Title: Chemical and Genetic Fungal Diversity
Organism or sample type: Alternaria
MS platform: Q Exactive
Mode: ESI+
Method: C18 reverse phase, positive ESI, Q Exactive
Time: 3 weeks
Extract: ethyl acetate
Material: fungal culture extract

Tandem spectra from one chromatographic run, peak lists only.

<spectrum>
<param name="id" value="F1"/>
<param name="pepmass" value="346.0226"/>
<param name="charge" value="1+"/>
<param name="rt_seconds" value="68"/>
<MZ>346.022 264.979 243.074 123.117 102.091</MZ>
<abundance>1.00 0.04 0.02 0.02 0.12</abundance>
</spectrum>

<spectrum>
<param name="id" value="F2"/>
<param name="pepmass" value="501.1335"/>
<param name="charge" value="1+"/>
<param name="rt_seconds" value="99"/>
<MZ>501.134 427.098 409.087 391.077 365.097 353.060 349.066 347.086 221.012 116.107</MZ>
<abundance>0.38 0.22 0.16 0.48 0.35 1.00 0.14 0.16 0.15 0.44</abundance>
</spectrum>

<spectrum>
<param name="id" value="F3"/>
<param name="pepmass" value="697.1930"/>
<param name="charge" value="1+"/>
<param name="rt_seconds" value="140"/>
<MZ>503.137 474.092 473.089 455.079 425.068 297.042 279.031 261.021 204.995 135.044</MZ>
<abundance>0.28 0.15 1.00 0.17 0.08 0.37 0.41 0.64 0.13 0.27</abundance>
</spectrum>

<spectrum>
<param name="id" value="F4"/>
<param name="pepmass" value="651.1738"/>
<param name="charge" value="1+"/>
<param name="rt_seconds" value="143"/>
<MZ>475.128 458.120 457.117 439.106 409.096 299.080 281.070 279.054 263.059 131.002</MZ>
<abundance>0.29 0.14 1.00 0.36 0.38 0.20 0.43 0.24 0.24 0.14</abundance>
</spectrum>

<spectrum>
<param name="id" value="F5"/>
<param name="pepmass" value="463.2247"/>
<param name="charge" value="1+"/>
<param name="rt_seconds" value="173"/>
<MZ>463.225 250.110 249.107 237.107 205.081</MZ>
<abundance>0.20 0.06 1.00 0.12 0.20</abundance>
</spectrum>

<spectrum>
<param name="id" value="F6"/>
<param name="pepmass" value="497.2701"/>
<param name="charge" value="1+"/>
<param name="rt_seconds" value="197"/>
<MZ>337.059 295.049 289.162 277.038 271.152 196.103 195.099 188.079 187.076 165.088</MZ>
<abundance>0.05 0.08 0.08 0.03 0.09 0.03 1.00 0.08 0.17 0.72</abundance>
</spectrum>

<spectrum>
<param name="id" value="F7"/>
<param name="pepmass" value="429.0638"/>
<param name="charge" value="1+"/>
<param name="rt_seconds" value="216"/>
<MZ>366.051 365.048 348.040 347.037 339.032 320.045 319.042 308.068 295.042 291.047</MZ>
<abundance>0.14 1.00 0.11 0.75 0.07 0.06 0.46 0.11 0.18 0.07</abundance>
</spectrum>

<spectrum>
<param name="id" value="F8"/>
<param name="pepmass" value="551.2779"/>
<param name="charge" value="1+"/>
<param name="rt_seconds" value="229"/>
<MZ>551.278 369.185 338.162 337.159 325.159 293.133 261.107 249.107 237.107 205.081</MZ>
<abundance>0.60 0.09 0.08 1.00 0.32 0.37 0.04 0.43 0.07 0.14</abundance>
</spectrum>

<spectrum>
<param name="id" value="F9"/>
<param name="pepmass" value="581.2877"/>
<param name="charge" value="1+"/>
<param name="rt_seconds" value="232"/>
<MZ>551.278 520.253 519.251 369.185 337.159 325.159 293.133 261.107 249.107 205.081</MZ>
<abundance>0.34 0.12 1.00 0.18 0.50 0.15 0.45 0.57 0.61 0.17</abundance>
</spectrum>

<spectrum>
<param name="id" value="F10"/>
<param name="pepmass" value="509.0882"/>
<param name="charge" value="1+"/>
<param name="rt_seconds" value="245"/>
<MZ>461.067 444.059 443.056 415.062 401.044 400.038 389.046 364.061 329.092 165.089</MZ>
<abundance>0.37 0.14 1.00 0.17 0.13 0.31 0.31 0.07 0.21 0.10</abundance>
</spectrum>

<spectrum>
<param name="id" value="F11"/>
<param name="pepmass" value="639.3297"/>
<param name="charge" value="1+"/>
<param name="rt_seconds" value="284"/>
<MZ>639.329 607.304 413.212 369.186 337.159 293.133 249.107 207.099 177.088 165.089</MZ>
<abundance>1.00 0.05 0.06 0.12 0.31 0.14 0.09 0.06 0.07 0.06</abundance>
</spectrum>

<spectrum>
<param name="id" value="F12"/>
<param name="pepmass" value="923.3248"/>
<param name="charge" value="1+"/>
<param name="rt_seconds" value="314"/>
<MZ>474.160 473.157 288.092 287.089 190.060</MZ>
<abundance>0.15 1.00 0.08 0.94 0.04</abundance>
</spectrum>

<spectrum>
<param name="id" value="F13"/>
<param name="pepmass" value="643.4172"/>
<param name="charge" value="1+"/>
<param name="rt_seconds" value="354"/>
<MZ>351.184 334.207 333.204 315.193 229.075 187.076</MZ>
<abundance>0.06 0.10 1.00 0.14 0.03 0.03</abundance>
</spectrum>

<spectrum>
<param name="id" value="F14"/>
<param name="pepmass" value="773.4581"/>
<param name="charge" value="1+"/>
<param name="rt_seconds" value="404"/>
<MZ>482.259 481.256 316.196 315.193</MZ>
<abundance>0.19 1.00 0.11 0.90</abundance>
</spectrum>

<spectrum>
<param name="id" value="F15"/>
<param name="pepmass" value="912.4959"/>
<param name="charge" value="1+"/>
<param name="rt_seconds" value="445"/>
<MZ>912.495 869.475 842.445 841.443 525.241 502.225 501.218 484.214 430.167 412.157</MZ>
<abundance>0.82 0.24 0.24 0.66 0.39 0.70 0.40 1.00 0.29 0.91</abundance>
</spectrum>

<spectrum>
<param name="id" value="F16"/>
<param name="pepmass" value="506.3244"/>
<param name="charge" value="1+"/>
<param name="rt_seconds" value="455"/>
<MZ>466.301 465.297</MZ>
<abundance>0.17 1.00</abundance>
</spectrum>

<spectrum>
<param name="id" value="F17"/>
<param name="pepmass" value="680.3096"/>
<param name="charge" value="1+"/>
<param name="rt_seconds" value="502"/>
<MZ>680.310 637.293 610.264 609.261 466.134 465.132 438.144 421.142 412.157 364.071</MZ>
<abundance>0.45 0.27 0.20 0.86 0.14 1.00 0.23 0.14 0.33 0.13</abundance>
</spectrum>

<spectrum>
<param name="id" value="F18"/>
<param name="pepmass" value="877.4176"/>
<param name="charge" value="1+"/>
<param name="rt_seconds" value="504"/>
<MZ>681.314 680.310 662.301 609.261 483.207 465.132 448.129 438.145 412.157 392.066</MZ>
<abundance>0.28 1.00 0.38 0.76 0.24 0.72 0.60 0.60 0.24 0.48</abundance>
</spectrum>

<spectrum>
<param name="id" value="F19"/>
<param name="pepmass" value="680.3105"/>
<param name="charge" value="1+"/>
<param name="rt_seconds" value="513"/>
<MZ>680.310 637.293 610.264 609.261 465.132 438.145 421.142 412.157 364.072 309.279</MZ>
<abundance>0.44 0.27 0.20 0.96 1.00 0.24 0.14 0.35 0.13 0.16</abundance>
</spectrum>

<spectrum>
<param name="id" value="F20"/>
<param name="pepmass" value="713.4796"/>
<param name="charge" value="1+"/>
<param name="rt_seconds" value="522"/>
<MZ>649.428 617.402 585.376 573.376 541.350 301.162 283.151 253.141 207.099 177.088</MZ>
<abundance>0.09 0.08 0.05 0.08 0.07 0.04 0.27 0.06 0.72 1.00</abundance>
</spectrum>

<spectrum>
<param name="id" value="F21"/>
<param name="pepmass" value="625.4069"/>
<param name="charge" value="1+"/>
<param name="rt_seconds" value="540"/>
<MZ>625.407 334.207 333.204 316.197 315.193</MZ>
<abundance>0.61 0.10 1.00 0.03 0.27</abundance>
</spectrum>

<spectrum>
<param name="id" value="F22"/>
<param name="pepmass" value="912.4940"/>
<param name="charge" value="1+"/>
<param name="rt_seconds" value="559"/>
<MZ>912.494 869.475 841.443 525.242 502.225 501.217 484.214 430.168 412.157 410.141</MZ>
<abundance>0.66 0.21 0.58 0.29 0.74 0.40 1.00 0.31 0.92 0.24</abundance>
</spectrum>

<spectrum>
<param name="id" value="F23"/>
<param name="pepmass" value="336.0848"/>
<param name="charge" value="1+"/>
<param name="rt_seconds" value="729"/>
<MZ>336.085 313.069 295.881 295.059 290.876 272.866 238.996 233.991 232.871 229.960</MZ>
<abundance>0.52 0.54 0.11 0.32 0.22 0.19 0.33 0.14 0.15 1.00</abundance>
</spectrum>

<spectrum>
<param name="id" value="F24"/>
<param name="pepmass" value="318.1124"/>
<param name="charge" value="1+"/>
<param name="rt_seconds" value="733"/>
<MZ>318.113 295.870 295.097 290.091 277.087 273.084 272.855 272.081 254.845 254.070</MZ>
<abundance>0.12 0.06 0.38 0.29 0.09 0.07 0.13 1.00 0.06 0.11</abundance>
</spectrum>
